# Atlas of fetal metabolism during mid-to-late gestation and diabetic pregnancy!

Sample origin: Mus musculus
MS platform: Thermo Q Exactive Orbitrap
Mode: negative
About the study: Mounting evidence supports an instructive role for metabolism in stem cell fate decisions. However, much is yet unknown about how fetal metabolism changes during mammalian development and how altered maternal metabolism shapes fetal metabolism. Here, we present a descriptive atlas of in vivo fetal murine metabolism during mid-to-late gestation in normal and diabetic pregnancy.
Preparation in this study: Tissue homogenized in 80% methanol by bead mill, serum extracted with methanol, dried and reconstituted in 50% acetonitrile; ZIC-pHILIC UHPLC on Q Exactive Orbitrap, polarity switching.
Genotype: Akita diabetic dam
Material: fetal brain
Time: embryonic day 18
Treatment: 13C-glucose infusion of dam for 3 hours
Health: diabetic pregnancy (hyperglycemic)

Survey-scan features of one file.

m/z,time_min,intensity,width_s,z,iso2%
664.673,18.77,2.9e4,35,-,-
184.951,18.77,2.8e4,246,-,-
220.973,18.77,2.7e4,28,-,-
236.823,18.77,2.7e4,28,-,-
106.992,18.77,2.1e4,21,-,-
202.945,18.77,2.0e4,17,-,-
802.583,18.77,1.9e4,48,-,-
233.102,18.77,1.6e4,24,-,-
238.897,18.83,1.6e5,24,-,-
97.982,18.83,1.4e5,38,-,-
520.754,18.83,1.3e5,35,-,-
161.956,18.83,1.1e5,38,-,-
222.923,18.83,1.0e5,45,-,-
382.842,18.83,1.0e5,28,-,-
160.941,18.83,7.9e4,31,-,-
156.938,18.83,7.4e4,93,-,-
284.884,18.83,5.3e4,24,-,-
115.015,18.83,4.6e4,35,-,-
100.963,18.83,4.5e4,38,-,-
138.896,18.83,4.2e4,34,-,-
116.965,18.83,4.2e4,35,-,-
158.910,18.83,3.7e4,24,-,-
154.965,18.83,3.1e4,31,-,-
74.972,18.83,3.1e4,24,-,-
184.894,18.83,3.1e4,38,-,-
95.959,18.83,2.5e4,28,-,-
182.903,18.83,2.4e4,34,-,-
569.700,18.83,2.4e4,38,-,-
95.994,18.83,2.2e4,35,-,-
544.735,18.83,2.2e4,31,-,-
96.009,18.83,1.9e4,31,-,-
118.991,18.83,1.7e4,38,-,-
324.855,18.83,1.6e4,21,-,-
137.025,18.83,1.5e4,31,-,-
116.943,18.89,2.2e5,35,-,-
294.824,18.89,2.0e5,24,-,-
115.974,18.89,1.9e5,31,-,-
141.972,18.89,1.7e5,35,-,-
414.764,18.89,1.6e5,38,-,-
116.962,18.89,1.6e5,35,-,-
376.770,18.89,1.4e5,31,-,-
496.709,18.89,1.4e5,59,-,-
232.904,18.89,1.1e5,35,-,-
240.856,18.89,1.1e5,24,-,-
172.916,18.89,1.1e5,97,-,-
256.869,18.89,1.1e5,24,-,-
422.796,18.89,9.2e4,31,-,-
400.814,18.89,8.8e4,24,-,-
116.940,18.89,7.4e4,31,-,-
98.947,18.89,7.2e4,21,-,-
174.923,18.89,6.8e4,31,-,-
658.666,18.89,6.7e4,45,-,-
460.752,18.89,6.6e4,42,-,-
285.853,18.89,6.4e4,24,-,-
416.762,18.89,6.4e4,42,-,-
154.935,18.89,6.2e4,31,-,-
138.921,18.89,5.2e4,24,-,-
203.907,18.89,4.8e4,35,-,-
514.681,18.89,4.7e4,52,-,-
340.812,18.89,4.4e4,21,-,-
522.752,18.89,4.4e4,38,-,-
176.937,18.89,4.4e4,38,-,-
130.974,18.89,4.3e4,31,-,-
618.647,18.89,4.3e4,55,-,-
179.909,18.89,4.2e4,31,-,-
97.963,18.89,4.2e4,35,-,-
660.664,18.89,4.0e4,45,-,-
114.979,18.89,3.5e4,28,-,-
119.000,18.89,3.5e4,38,-,-
392.783,18.89,3.4e4,24,-,-
182.909,18.89,3.4e4,35,-,-
201.944,18.89,3.3e4,34,-,-
638.682,18.89,3.2e4,55,-,-
179.928,18.89,3.1e4,24,-,-
628.665,18.89,3.0e4,24,-,-
150.946,18.89,3.0e4,38,-,-
576.681,18.89,3.0e4,52,-,-
222.020,18.89,2.9e4,52,-,-
219.881,18.89,2.9e4,17,-,-
620.645,18.89,2.7e4,42,-,-
154.895,18.89,2.7e4,31,-,-
118.970,18.89,2.7e4,28,-,-
622.708,18.89,2.6e4,48,-,-
598.728,18.89,2.6e4,55,-,-
163.935,18.89,2.6e4,28,-,-
280.849,18.89,2.5e4,24,-,-
758.621,18.89,2.5e4,28,-,-
224.882,18.89,2.4e4,24,-,-
734.576,18.89,2.4e4,45,-,-
567.695,18.89,2.4e4,38,-,-
240.895,18.89,2.2e4,17,-,-
144.954,18.89,2.2e4,76,-,-
138.981,18.89,2.1e4,253,-,-
182.864,18.89,1.9e4,28,-,-
95.973,18.89,1.9e4,24,-,-
604.735,18.89,1.9e4,35,-,-
720.601,18.89,1.9e4,38,-,-
519.722,18.89,1.9e4,31,-,-
378.768,18.89,1.9e4,35,-,-
118.921,18.89,1.8e4,17,-,-
617.672,18.89,1.8e4,49,-,-
458.754,18.95,2.0e5,35,-,-
177.930,18.95,1.7e5,28,-,-
242.894,18.95,1.5e5,28,-,-
474.728,18.95,1.4e5,55,-,-
536.728,18.95,1.4e5,52,-,-
160.925,18.95,1.1e5,24,-,-
72.961,18.95,1.1e5,24,-,-
134.969,18.95,1.0e5,38,-,-
116.961,18.95,1.0e5,38,-,-
182.937,18.95,9.8e4,45,-,-
360.861,18.95,9.7e4,28,-,-
182.898,18.95,9.4e4,55,-,-
159.005,18.95,9.1e4,35,-,-
430.738,18.95,8.0e4,55,-,-
182.987,18.95,7.8e4,21,-,-
301.827,18.95,7.6e4,21,-,-
198.872,18.95,7.6e4,24,-,-
596.666,18.95,7.4e4,48,-,-
160.955,18.95,7.3e4,35,-,-
498.708,18.95,6.6e4,52,-,-
636.684,18.95,6.4e4,59,-,-
160.972,18.95,6.3e4,35,-,-
620.710,18.95,6.2e4,38,-,-
574.684,18.95,6.1e4,55,-,-
154.892,18.95,6.1e4,17,-,-
72.976,18.95,5.8e4,35,-,-
498.771,18.95,5.7e4,24,-,-
538.726,18.95,5.5e4,55,-,-
266.010,18.95,5.5e4,93,-,-
236.819,18.95,5.5e4,24,-,-
198.830,18.95,5.4e4,21,-,-
159.964,18.95,5.4e4,31,-,-
160.954,18.95,5.1e4,38,-,-
150.958,18.95,4.9e4,72,-,-
116.952,18.95,4.7e4,45,-,-
198.912,18.95,4.6e4,24,-,-
674.639,18.95,4.6e4,52,-,-
236.763,18.95,4.5e4,21,-,-
116.968,18.95,4.4e4,31,-,-
154.907,18.95,4.3e4,28,-,-
154.863,18.95,4.0e4,24,-,-
202.900,18.95,4.0e4,28,-,-
376.809,18.95,3.9e4,24,-,-
198.976,18.95,3.7e4,24,-,-
598.664,18.95,3.7e4,49,-,-
612.639,18.95,3.6e4,52,-,-
156.918,18.95,3.4e4,28,-,-
432.736,18.95,3.4e4,55,-,-
154.921,18.95,3.2e4,14,-,-
276.894,18.95,3.2e4,55,-,-
196.925,18.95,3.2e4,28,-,-
676.638,18.95,3.2e4,35,-,-
560.708,18.95,3.1e4,52,-,-
141.953,18.95,3.0e4,31,-,-
340.829,18.95,2.9e4,69,-,-
184.892,18.95,2.9e4,76,-,-
244.892,18.95,2.8e4,28,-,-
139.956,18.95,2.8e4,21,-,-
94.969,18.95,2.8e4,75,-,-
401.782,18.95,2.7e4,28,-,-
780.604,18.95,2.6e4,38,-,-
536.701,18.95,2.6e4,38,-,-
500.744,18.95,2.4e4,31,-,-
160.975,18.95,2.4e4,35,-,-
796.577,18.95,2.4e4,31,-,-
118.941,18.95,2.4e4,31,-,-
736.639,18.95,2.2e4,42,-,-
138.990,18.95,2.2e4,28,-,-
647.642,18.95,2.1e4,21,-,-
552.675,18.95,1.9e4,55,-,-
760.620,18.95,1.9e4,17,-,-
497.741,18.95,1.8e4,49,-,-
638.655,18.95,1.8e4,28,-,-
118.962,19.01,2.2e5,35,-,-
116.992,19.01,2.0e5,28,-,-
116.954,19.01,1.9e5,31,-,-
558.710,19.01,8.9e4,45,-,-
512.683,19.01,8.0e4,52,-,-
116.964,19.01,7.5e4,35,-,-
161.003,19.01,7.2e4,21,-,-
116.977,19.01,6.5e4,17,-,-
116.966,19.01,5.8e4,31,-,-
476.726,19.01,5.6e4,49,-,-
198.979,19.01,4.5e4,28,-,-
236.958,19.01,3.4e4,28,-,-
634.621,19.01,3.3e4,45,-,-
578.685,19.01,3.1e4,35,-,-
550.722,19.01,2.7e4,35,-,-
341.819,19.01,2.6e4,28,-,-
198.916,19.01,2.4e4,21,-,-
134.924,19.01,2.3e4,49,-,-
160.957,19.01,2.3e4,28,-,-
125.958,19.01,2.1e4,73,-,-
158.936,19.01,2.0e4,48,-,-
650.594,19.01,1.9e4,38,-,-
712.594,19.01,1.9e4,49,-,-
220.927,19.01,1.9e4,38,-,-
742.648,19.01,1.9e4,28,-,-
357.793,19.01,1.7e4,28,-,-
